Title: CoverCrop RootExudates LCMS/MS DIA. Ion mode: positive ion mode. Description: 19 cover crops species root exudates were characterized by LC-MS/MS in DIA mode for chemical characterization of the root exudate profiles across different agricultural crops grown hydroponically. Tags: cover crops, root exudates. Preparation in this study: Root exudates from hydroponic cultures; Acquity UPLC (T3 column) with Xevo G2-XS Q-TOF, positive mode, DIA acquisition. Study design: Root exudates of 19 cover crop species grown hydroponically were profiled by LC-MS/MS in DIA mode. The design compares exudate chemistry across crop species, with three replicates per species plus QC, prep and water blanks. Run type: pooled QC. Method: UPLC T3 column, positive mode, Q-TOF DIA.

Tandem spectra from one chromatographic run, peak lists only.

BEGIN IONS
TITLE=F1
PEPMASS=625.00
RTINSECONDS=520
84.9600 32
98.9619 10
100.0762 10
105.0703 11
124.0873 7
189.0918 8
201.0465 24
211.1123 9
227.1078 6
265.1605 9
279.0936 30
283.1706 9
299.2014 6
301.0761 9
319.2249 12
321.2413 14
323.1621 100
324.1656 18
333.2045 9
335.2203 8
337.1143 15
343.1317 33
357.1669 12
359.2422 16
378.1420 8
423.1992 31
424.2021 6
425.2136 12
429.1894 14
452.2383 25
452.7393 12
509.2368 8
511.2514 24
540.2914 26
540.7901 14
562.2998 8
END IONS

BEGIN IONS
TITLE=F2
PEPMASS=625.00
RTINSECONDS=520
84.9602 32
98.9621 10
100.0768 12
105.0704 14
124.0869 7
189.0916 10
201.0470 30
211.1125 7
265.1580 8
279.0940 32
283.1699 11
301.0757 11
319.2249 14
321.2412 14
323.1624 100
324.1653 17
333.2038 9
335.2201 10
337.1155 18
343.1316 33
357.1678 14
359.2401 17
417.3464 7
423.1992 34
424.2024 7
425.2134 11
429.1901 16
452.2386 21
452.7397 11
509.2380 7
511.2534 42
512.2573 10
540.2891 19
540.7908 9
562.3037 15
562.8053 11
END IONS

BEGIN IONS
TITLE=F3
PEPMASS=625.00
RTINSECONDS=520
84.9603 38
91.0544 8
98.9625 15
100.0765 14
105.0705 14
124.0873 8
189.0911 9
201.0470 36
265.1605 8
279.0945 38
283.1712 9
301.0765 13
319.2260 16
321.2410 16
323.1617 100
324.1651 18
333.2044 10
335.2202 12
337.1159 21
343.1314 41
357.1683 19
359.2404 14
417.3463 8
423.2002 45
424.2025 10
425.2130 13
429.1885 20
452.2377 20
452.7397 10
474.2513 14
511.2508 60
512.2549 15
540.2904 15
562.3036 31
562.8051 20
563.3073 8
END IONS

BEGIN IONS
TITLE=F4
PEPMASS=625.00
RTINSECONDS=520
84.9601 51
91.0552 9
98.9615 14
100.0763 18
105.0706 19
124.0870 9
144.1382 9
201.0465 45
279.0946 50
291.1929 9
301.0760 15
319.2256 21
321.2398 20
323.1624 97
324.1660 17
333.2049 12
335.2206 12
337.1154 26
343.1321 49
357.1667 14
359.2392 16
378.1424 10
417.3466 9
423.1997 58
424.2010 10
425.2137 15
429.1895 21
452.2397 18
474.2513 29
474.7535 13
511.2524 100
512.2562 24
540.2916 10
562.3039 46
562.8036 29
563.3072 10
END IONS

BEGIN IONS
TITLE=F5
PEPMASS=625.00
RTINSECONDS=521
84.9599 42
91.0550 8
95.0857 7
98.9620 14
100.0763 16
105.0704 17
124.0871 8
144.1393 12
201.0466 42
229.1416 8
279.0946 43
280.0978 9
301.0762 15
319.2243 18
321.2400 19
323.1621 56
324.1662 9
333.2040 11
335.2186 10
337.1155 24
343.1317 45
357.1703 8
359.2403 11
378.1415 8
423.1994 61
424.2047 12
425.2149 14
429.1895 18
452.2353 9
474.2521 41
474.7527 20
511.2516 100
512.2554 22
562.3027 41
562.8035 25
563.3068 9
END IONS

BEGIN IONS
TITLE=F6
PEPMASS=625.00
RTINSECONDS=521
84.9601 41
91.0540 7
95.0857 8
97.9691 7
98.9619 14
100.0764 17
105.0704 19
124.0870 8
144.1389 11
201.0469 42
229.1436 8
279.0942 47
280.0982 9
301.0764 14
319.2243 19
321.2403 19
323.1619 33
333.2048 12
335.2191 11
337.1142 22
343.1319 46
359.2413 6
378.1413 10
423.1994 55
424.2021 10
425.2144 15
429.1884 13
474.2520 50
474.7530 26
511.2523 100
512.2540 20
562.3021 31
562.8044 21
563.3071 10
584.3169 15
584.8187 7
END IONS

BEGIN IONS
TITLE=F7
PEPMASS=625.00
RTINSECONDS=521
84.9600 44
91.0540 9
97.9684 8
98.9631 15
100.0763 17
105.0703 20
124.0866 8
144.1390 7
201.0467 44
229.1427 10
279.0937 48
280.0991 9
291.1945 8
301.0764 16
319.2260 18
321.2409 18
323.1618 17
333.2043 13
335.2195 14
337.1150 26
337.2345 6
343.1317 48
378.1412 9
423.1992 53
424.2032 11
425.2129 14
429.1913 8
474.2513 52
474.7537 26
475.2529 8
511.2517 100
512.2538 23
562.3024 27
562.8068 15
584.3163 21
584.8181 13
END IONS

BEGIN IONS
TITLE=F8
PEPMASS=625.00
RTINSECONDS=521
84.9602 43
97.9695 8
98.9626 13
100.0761 18
105.0704 20
119.0858 8
124.0871 7
201.0468 40
229.1423 8
279.0938 42
280.1002 10
298.3471 13
301.0775 15
319.2262 19
321.2396 17
323.1634 9
333.2025 12
335.2176 10
337.1148 26
343.1319 48
344.1352 9
378.1436 9
423.1989 50
424.2029 8
425.2140 14
474.2513 47
474.7523 22
475.2536 9
496.2648 10
511.2516 100
512.2540 21
562.3049 19
562.8077 12
584.3171 30
584.8183 19
585.3159 8
END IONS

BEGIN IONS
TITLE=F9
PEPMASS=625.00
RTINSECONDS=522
84.9601 43
91.0557 9
95.0860 8
98.9613 12
100.0760 17
105.0708 18
119.0864 8
124.0867 8
201.0473 39
229.1442 7
279.0938 38
280.0967 7
298.3477 39
299.3510 7
301.0754 12
319.2247 21
321.2401 19
333.2031 10
335.2197 13
337.1145 26
343.1315 45
344.1341 8
378.1435 8
423.1998 39
424.2033 7
425.2148 13
474.2506 33
474.7521 16
496.2639 21
496.7654 10
511.2516 100
512.2556 24
562.3046 9
584.3154 35
584.8185 23
585.3165 7
END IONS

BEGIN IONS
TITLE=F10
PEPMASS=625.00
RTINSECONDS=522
84.9600 45
91.0547 7
95.0859 7
98.9619 13
100.0760 16
105.0698 17
119.0854 7
124.0874 10
201.0470 39
229.1418 7
279.0944 45
280.0989 8
291.1920 8
298.3474 77
299.3514 15
301.0757 15
319.2250 21
321.2392 20
333.2029 12
335.2192 13
337.1154 24
343.1318 44
344.1358 9
378.1420 10
423.1992 32
425.2139 13
474.2509 25
474.7517 11
496.2643 39
496.7659 21
497.2697 9
511.2512 100
512.2563 23
584.3154 33
584.8194 25
585.3222 9
END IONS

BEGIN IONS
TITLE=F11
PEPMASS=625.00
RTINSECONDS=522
84.9601 42
91.0542 8
97.9701 7
98.9613 11
100.0768 16
105.0700 17
119.0865 6
124.0863 8
133.0865 7
201.0471 34
229.1400 6
279.0939 43
280.0976 7
298.3477 100
299.2214 8
299.3514 19
301.0761 14
319.2255 20
321.2406 17
333.2050 12
335.2192 12
337.1163 20
343.1316 34
423.2002 23
425.2153 9
474.2508 12
496.2645 49
496.7654 23
497.2682 8
511.2520 79
512.2562 18
584.3177 28
584.8181 15
585.3213 6
606.3311 13
606.8311 7
END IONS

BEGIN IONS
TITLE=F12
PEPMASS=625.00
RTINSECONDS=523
84.9601 33
91.0546 6
95.0870 6
97.9694 6
98.9621 10
100.0764 11
105.0703 13
124.0876 7
186.2227 6
201.0467 32
279.0941 32
280.0988 6
291.1936 5
298.3474 100
299.2207 8
299.3506 20
301.0764 11
319.2260 17
321.2403 15
333.2071 10
335.2198 10
337.1158 14
343.1323 26
378.1413 5
423.2003 13
425.2139 7
474.2505 6
496.2638 55
496.7676 27
497.2676 10
511.2519 63
512.2559 15
584.3165 16
584.8181 11
606.3286 14
606.8317 10
END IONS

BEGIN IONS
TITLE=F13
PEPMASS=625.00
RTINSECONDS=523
84.9602 34
98.9618 11
100.0757 13
100.9582 5
105.0700 14
124.0889 8
186.2229 6
201.0474 35
229.1431 6
279.0940 39
280.0985 7
298.3472 100
299.2212 11
299.3510 20
301.0754 13
310.3116 5
319.2270 16
321.2407 16
333.2029 10
335.2188 12
337.1150 13
337.2330 5
343.1315 23
347.1819 5
423.1987 9
496.2643 56
496.7663 31
497.2702 11
511.2524 67
512.2548 14
518.2801 8
584.3148 9
584.8170 8
606.3295 22
606.8303 13
607.3347 7
END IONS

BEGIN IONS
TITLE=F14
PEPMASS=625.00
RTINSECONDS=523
84.9602 45
91.0550 8
97.9683 6
98.9621 16
100.0759 15
105.0712 18
121.0652 7
124.0872 8
201.0471 40
229.1423 8
279.0942 44
280.0982 8
298.3477 100
299.2192 14
299.3506 21
301.0772 15
310.3113 9
319.2244 19
321.2408 18
333.2041 12
335.2209 14
337.1159 12
343.1320 24
423.1995 13
425.2135 7
496.2642 60
496.7653 28
497.2695 12
511.2519 89
512.2562 21
518.2764 21
518.7778 11
584.3206 8
606.3288 31
606.8310 21
607.3343 9
END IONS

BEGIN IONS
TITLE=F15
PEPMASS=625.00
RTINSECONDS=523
84.9599 47
91.0548 8
95.0866 7
98.9624 16
100.0760 18
105.0702 18
124.0878 9
133.0867 7
201.0474 41
229.1420 8
279.0945 51
280.0970 9
298.3477 71
299.2186 14
299.3506 14
301.0778 18
310.3112 9
319.2250 22
321.2400 21
333.2049 13
335.2194 14
337.1157 9
343.1308 19
387.2715 7
423.2003 18
496.2639 46
496.7668 27
497.2689 10
511.2527 100
512.2554 22
518.2767 37
518.7790 21
519.2818 9
606.3304 31
606.8317 19
607.3303 8
END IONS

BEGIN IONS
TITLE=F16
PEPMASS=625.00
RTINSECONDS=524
84.9600 48
91.0552 11
97.9691 6
98.9618 15
100.0763 19
100.9578 7
105.0705 17
124.0873 11
201.0471 45
229.1425 9
279.0948 45
280.0975 9
298.3469 38
299.2171 13
299.3499 8
301.0753 15
310.3109 7
319.2252 24
321.1841 6
321.2411 23
333.2025 13
334.1542 9
335.2191 16
337.1154 7
343.1316 16
423.1995 23
496.2642 31
496.7649 15
511.2518 100
512.2565 21
518.2765 65
518.7797 33
519.2813 11
606.3284 24
606.8322 15
607.3306 7
END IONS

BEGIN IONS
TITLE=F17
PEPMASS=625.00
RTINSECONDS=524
84.9599 53
91.0548 9
95.0863 9
98.9626 16
100.0760 19
105.0699 17
124.0878 10
133.0861 7
201.0468 45
215.1077 9
229.1439 8
279.0937 44
280.0981 7
298.3472 23
299.2172 8
301.0762 16
319.2256 24
321.1832 7
321.2401 23
333.2039 12
334.1550 16
335.2191 16
337.2360 7
343.1321 13
423.1998 25
425.2130 7
496.2632 16
496.7661 8
509.2384 8
511.2520 100
512.2541 24
518.2767 89
518.7782 46
519.2806 16
606.3268 19
606.8325 11
END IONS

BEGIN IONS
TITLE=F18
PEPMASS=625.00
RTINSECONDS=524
84.9600 52
91.0544 11
97.9710 10
98.9619 19
100.0765 19
105.0704 19
121.0648 8
124.0863 10
201.0467 53
215.1069 11
229.1409 9
279.0941 52
280.0972 10
291.1898 7
298.3465 11
301.0756 16
319.2242 26
321.2402 23
333.2043 12
334.1537 23
335.1573 7
335.2191 15
337.2326 8
343.1328 10
423.1982 29
461.0583 8
496.2622 9
509.2360 9
511.2516 100
512.2549 25
518.2765 91
518.7794 47
519.2816 18
540.2914 9
606.3304 10
606.8287 7
END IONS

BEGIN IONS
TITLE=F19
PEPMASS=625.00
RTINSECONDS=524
84.9600 66
91.0535 10
95.0851 9
97.9697 11
98.9621 20
100.0759 22
105.0696 21
124.0866 11
201.0471 58
215.1063 19
229.1401 9
235.1350 8
279.0941 52
280.0983 10
291.1929 8
298.3480 8
301.0755 15
319.2250 29
321.2403 27
333.2036 16
334.1554 32
335.1588 8
335.2183 22
337.2366 8
343.1331 9
423.1996 27
461.0583 9
509.2347 12
511.2514 100
512.2547 23
515.2673 9
518.2772 100
518.7787 55
519.2781 18
540.2892 23
540.7909 13
END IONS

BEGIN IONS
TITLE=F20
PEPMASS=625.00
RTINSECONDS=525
84.9598 73
91.0545 14
95.0853 9
97.9694 11
98.9621 23
100.0765 24
100.9567 9
105.0702 23
124.0866 14
133.0852 9
201.0472 61
215.1082 23
229.1425 14
279.0943 65
280.0964 10
291.1944 10
301.0764 26
319.2250 32
321.1829 11
321.2404 35
333.2053 19
334.1543 38
335.1589 13
335.2186 23
343.1359 8
423.2006 22
461.0593 12
509.2370 18
511.2523 100
512.2568 25
518.2770 91
518.7794 44
519.2811 15
540.2904 55
540.7913 31
541.2949 11
END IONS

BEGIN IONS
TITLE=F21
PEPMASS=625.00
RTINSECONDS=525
84.9602 84
91.0551 16
95.0857 14
97.9702 15
98.9622 27
100.0764 27
105.0708 23
121.0653 12
124.0872 16
201.0466 69
215.1069 28
229.1430 15
279.0937 72
280.0989 16
291.1946 15
301.0758 28
319.2251 41
321.1835 13
321.2403 36
333.1479 11
333.2033 18
334.1545 47
335.2183 27
413.1953 11
423.2002 23
425.2176 12
461.0598 14
509.2358 21
511.2516 88
512.2553 21
518.2781 77
518.7787 36
519.2784 14
540.2908 100
540.7922 62
541.2927 21
END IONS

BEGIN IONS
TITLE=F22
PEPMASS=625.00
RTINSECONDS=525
84.9599 62
91.0543 9
95.0862 10
98.9621 19
100.0763 22
105.0704 21
109.1021 8
124.0865 13
201.0473 60
215.1076 14
221.1206 8
229.1417 11
235.1338 9
279.0936 64
280.0978 12
291.1943 10
301.0751 22
319.2258 37
321.1826 10
321.2404 29
333.2042 16
334.1544 21
335.2208 20
337.2356 10
351.1769 7
423.1990 12
461.0588 8
509.2359 15
511.2534 53
512.2563 12
518.2752 32
518.7793 21
519.2813 9
540.2897 100
540.7918 59
541.2966 20
END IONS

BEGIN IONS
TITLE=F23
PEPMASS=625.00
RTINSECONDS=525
84.9598 54
91.0546 11
95.0859 7
97.9699 8
98.9623 18
100.0759 17
105.0707 16
124.0872 11
187.1129 8
201.0470 45
211.1125 7
215.1079 8
229.1429 10
249.1869 11
279.0941 52
280.0975 8
291.1944 9
301.0764 18
319.2247 26
321.1837 11
321.2414 25
333.2035 12
334.1550 15
335.2193 17
337.2338 8
351.1797 11
423.1996 8
509.2377 11
511.2518 36
512.2546 8
518.2758 15
518.7782 8
540.2899 100
540.7924 56
541.2922 19
562.3039 9
END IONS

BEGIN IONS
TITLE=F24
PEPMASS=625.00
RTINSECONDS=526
84.9600 61
91.0540 9
95.0863 7
97.9683 8
98.9619 17
100.0759 21
105.0704 15
124.0864 10
133.0883 8
187.1119 16
201.0468 48
211.1113 8
229.1427 10
249.1854 21
279.0940 56
280.1002 9
291.1929 9
301.0768 20
319.2254 28
321.1839 12
321.2403 26
333.2050 15
335.2191 17
351.1786 17
423.1973 9
509.2388 12
511.2518 39
512.2531 10
518.2794 8
537.2838 7
540.2903 100
540.7924 59
541.2935 19
562.3033 21
562.8049 12
563.3066 8
END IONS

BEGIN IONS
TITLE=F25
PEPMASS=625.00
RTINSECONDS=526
84.9603 70
91.0557 17
93.0697 10
95.0860 11
97.9688 10
98.9625 26
100.0766 24
105.0703 22
124.0864 15
187.1128 43
201.0471 69
229.1400 11
233.1542 14
249.1857 55
276.1611 10
279.0937 72
280.0994 10
291.1959 13
301.0762 23
315.1956 17
319.2248 40
321.1809 17
321.2406 36
333.2056 20
335.2185 20
351.1786 25
357.1662 10
423.1979 14
509.2374 12
511.2521 64
512.2563 14
540.2897 100
540.7911 60
541.2923 19
562.3030 54
562.8046 34
END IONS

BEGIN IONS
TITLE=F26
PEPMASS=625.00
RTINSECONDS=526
84.9598 76
91.0547 15
98.9616 24
100.0756 22
105.0703 20
124.0867 13
187.1124 59
201.0470 73
211.1110 13
229.1442 16
233.1553 23
249.1852 100
250.1873 16
276.1596 17
279.0940 69
280.0978 15
291.1937 20
301.0759 26
315.1958 24
319.2245 39
321.1837 26
321.2409 39
333.2033 18
335.2183 17
351.1799 27
357.1681 15
423.1993 13
509.2366 12
511.2520 75
512.2578 17
540.2912 73
540.7914 43
541.2939 14
562.3036 86
562.8056 52
563.3079 23
END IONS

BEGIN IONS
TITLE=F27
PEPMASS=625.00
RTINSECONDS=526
84.9597 48
95.0857 8
98.9622 16
100.0756 13
105.0712 14
124.0863 9
187.1119 43
201.0470 41
211.1125 10
233.1536 19
249.1851 100
250.1896 16
276.1591 15
279.0936 46
280.0977 8
291.1949 14
301.0756 17
315.1945 18
319.2243 24
321.1826 24
321.2396 21
333.2041 10
335.2207 10
351.1772 15
353.1413 9
357.1678 11
423.2009 10
445.3392 9
509.2355 8
511.2514 52
512.2537 11
540.2908 26
540.7923 16
562.3027 69
562.8052 40
563.3059 17
END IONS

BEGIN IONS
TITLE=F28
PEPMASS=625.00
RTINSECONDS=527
84.9602 34
91.0548 8
98.9618 11
100.0762 11
105.0709 9
124.0871 6
187.1121 32
201.0467 31
211.1128 10
229.1433 6
233.1550 19
249.1855 100
250.1885 15
276.1601 18
279.0940 36
291.1950 13
301.0764 13
315.1965 13
319.2257 18
321.1831 26
321.2420 16
333.2030 8
335.2200 9
351.1777 7
353.1393 8
357.1675 9
423.1998 7
445.3408 9
509.2363 8
511.2510 36
512.2563 8
540.2910 12
562.3035 55
562.8057 36
563.3059 13
584.3176 8
END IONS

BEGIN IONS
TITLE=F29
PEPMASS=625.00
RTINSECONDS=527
84.9602 30
91.0552 5
98.9620 9
100.0760 10
105.0698 8
187.1122 23
201.0475 25
211.1122 11
229.1427 6
233.1541 18
249.1851 100
250.1890 17
269.1930 6
276.1608 18
279.0938 28
291.1954 12
301.0768 11
315.1953 9
319.2249 16
321.1830 30
321.2401 13
322.1864 5
333.2054 6
335.2196 7
343.1318 6
353.1410 9
357.1684 8
445.3409 7
509.2384 7
511.2518 26
512.2538 7
562.3037 48
562.8040 25
563.3067 10
584.3159 11
584.8201 7
END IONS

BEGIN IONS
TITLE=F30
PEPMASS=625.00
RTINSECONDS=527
84.9599 29
91.0540 6
98.9618 9
100.0759 9
105.0701 8
187.1121 17
201.0468 25
211.1124 17
233.1539 17
249.1854 100
250.1889 16
256.2998 7
269.1920 12
276.1602 16
279.0940 27
291.1943 13
301.0761 10
315.1965 9
319.2246 15
321.1829 40
321.2390 12
322.1860 7
333.2046 8
335.2194 7
337.1148 7
337.1776 7
343.1321 10
353.1394 8
357.1661 6
509.2374 9
511.2521 21
562.3041 39
562.8052 21
563.3068 8
584.3165 22
584.8160 13
END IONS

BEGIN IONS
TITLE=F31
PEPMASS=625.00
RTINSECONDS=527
84.9601 33
98.9620 11
100.0764 12
105.0706 8
124.0869 7
165.0722 7
187.1131 14
201.0466 30
211.1123 18
233.1548 18
249.1852 100
250.1883 16
256.3007 10
269.1920 30
276.1599 17
279.0934 33
291.1950 13
297.1845 8
301.0756 13
319.2244 18
321.1828 47
321.2404 14
322.1861 10
333.2047 7
335.2200 7
337.1158 11
337.1769 15
343.1319 16
353.1389 12
509.2368 11
511.2524 18
562.3035 30
562.8033 17
584.3153 37
584.8173 23
585.3215 9
END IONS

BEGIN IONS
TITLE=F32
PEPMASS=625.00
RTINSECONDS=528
84.9600 42
98.9622 15
100.0766 18
105.0709 10
187.1119 10
201.0468 44
211.1123 29
233.1531 15
249.1852 100
250.1879 14
256.3015 13
269.1914 74
270.1949 13
276.1606 19
279.0938 48
291.1949 16
297.1852 17
301.0752 17
319.2245 27
321.1830 67
321.2402 22
322.1855 13
333.2041 10
335.2206 12
337.1129 15
337.1790 37
343.1321 30
343.2449 12
353.1394 16
509.2364 15
511.2528 19
562.3037 24
562.8055 12
584.3177 65
584.8182 38
585.3192 16
END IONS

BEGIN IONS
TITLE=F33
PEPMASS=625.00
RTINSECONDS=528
84.9603 41
91.0551 9
98.9614 14
100.0758 12
201.0471 37
211.1119 19
233.1548 10
249.1851 57
250.1888 9
256.3002 10
269.1906 100
270.1938 19
276.1603 10
279.0942 42
285.1854 10
291.1922 11
297.1845 24
301.0759 14
313.1821 10
319.2237 23
321.1838 57
321.2387 17
322.1858 10
333.2033 9
337.1159 19
337.1783 49
338.1817 8
343.1313 30
343.2440 14
353.1388 14
509.2371 13
511.2520 12
562.3032 11
584.3161 55
584.8178 32
585.3198 12
END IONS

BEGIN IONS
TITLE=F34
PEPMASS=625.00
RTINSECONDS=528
84.9601 26
91.0542 5
98.9622 8
100.0759 10
105.0713 7
173.0975 7
201.0467 24
211.1132 13
249.1848 22
256.3011 7
269.1909 100
270.1949 19
279.0941 26
285.1855 11
291.1934 5
297.1852 25
301.0769 11
313.1812 9
319.2252 17
321.1835 32
321.2398 11
333.2038 5
335.2200 6
337.1144 15
337.1777 46
338.1815 9
343.1320 24
343.2447 10
353.1410 9
509.2375 8
511.2515 11
584.3166 33
584.8179 20
585.3176 8
606.3281 12
606.8317 9
END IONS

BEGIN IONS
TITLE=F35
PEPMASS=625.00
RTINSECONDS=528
84.9601 25
98.9622 8
100.0758 8
124.0878 5
173.0962 6
201.0469 20
211.1131 10
249.1846 9
256.3019 5
269.1907 100
270.1947 20
279.0936 25
285.1852 11
291.1941 5
297.1851 24
301.0755 9
313.1804 9
314.3438 6
319.2246 17
321.1830 22
321.2396 10
333.2042 5
337.1145 15
337.1775 52
338.1819 11
343.1320 24
343.2450 9
353.1402 7
359.1597 6
509.2383 7
511.2513 12
584.3173 22
584.8182 13
585.3202 5
606.3299 19
606.8315 12
END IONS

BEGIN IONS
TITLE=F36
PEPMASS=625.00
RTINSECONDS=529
84.9597 22
98.9619 7
100.0760 9
173.0959 5
201.0469 23
211.1129 6
249.1830 5
269.1910 100
270.1944 19
279.0945 24
280.0986 5
285.1863 12
297.1852 23
298.1900 5
301.0770 8
313.1808 8
319.2252 15
321.1839 14
321.2394 10
333.2034 5
335.1633 5
335.2190 6
337.1161 15
337.1778 49
338.1800 9
343.1323 23
343.2447 8
353.1401 5
359.1614 7
509.2364 6
511.2531 16
584.3162 12
584.8190 8
606.3299 24
606.8309 15
607.3340 5
END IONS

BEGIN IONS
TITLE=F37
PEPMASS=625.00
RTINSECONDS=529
84.9597 25
98.9622 8
100.0759 10
105.0701 6
119.0854 5
173.0959 6
201.0469 26
269.1908 100
270.1938 19
279.0942 26
285.1857 12
297.1858 27
298.1891 6
301.0769 10
313.1796 10
319.2244 20
321.1823 11
321.2392 12
333.2037 7
335.1649 5
335.2209 6
337.1143 15
337.1774 49
338.1810 10
343.1323 28
343.2455 7
357.1659 6
359.1581 5
445.3402 6
509.2349 7
511.2516 24
512.2549 6
584.3172 9
606.3281 31
606.8311 19
607.3314 7
END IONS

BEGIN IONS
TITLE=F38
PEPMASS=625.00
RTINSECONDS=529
84.9603 35
95.0855 6
98.9625 11
100.0765 13
105.0703 7
119.0846 8
147.0822 7
201.0468 29
269.1910 100
270.1933 15
279.0943 32
285.1849 14
291.1919 7
297.1856 23
301.0768 11
313.1810 9
319.2243 25
321.1824 8
321.2409 14
327.1563 9
333.2043 8
335.2197 8
337.1157 18
337.1781 45
338.1821 8
343.1326 30
351.1805 8
357.1673 7
445.3391 7
509.2370 10
511.2527 38
512.2562 8
584.3174 7
606.3285 32
606.8314 20
607.3326 9
END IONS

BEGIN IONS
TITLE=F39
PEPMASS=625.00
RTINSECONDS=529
84.9601 57
91.0539 9
97.9682 9
98.9622 18
100.0760 20
105.0713 9
119.0858 15
124.0876 10
143.0870 9
201.0471 52
229.1422 10
269.1909 100
270.1936 19
279.0941 51
280.0993 10
285.1863 14
297.1855 26
301.0753 17
313.1797 12
319.2250 46
321.2413 25
327.1573 27
333.2050 14
335.2211 11
337.1148 24
337.1773 50
338.1801 9
343.1319 44
351.1784 11
357.1667 12
509.2358 18
511.2522 77
512.2567 19
606.3307 45
606.8309 24
607.3320 12
END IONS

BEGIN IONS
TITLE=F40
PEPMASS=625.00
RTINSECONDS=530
84.9598 60
91.0547 14
95.0855 10
97.9695 10
98.9614 20
100.0762 25
105.0702 10
119.0855 20
124.0876 13
128.0624 11
201.0465 60
213.1286 12
229.1447 11
269.1911 68
270.1934 12
279.0942 62
280.1019 12
285.1859 11
297.1837 17
301.0758 22
319.2254 53
320.2296 11
321.2415 29
327.1580 45
333.2039 15
335.2195 13
337.1155 21
337.1785 34
343.1315 44
351.1807 12
357.1667 11
509.2367 20
511.2523 100
512.2546 22
606.3295 31
606.8303 23
END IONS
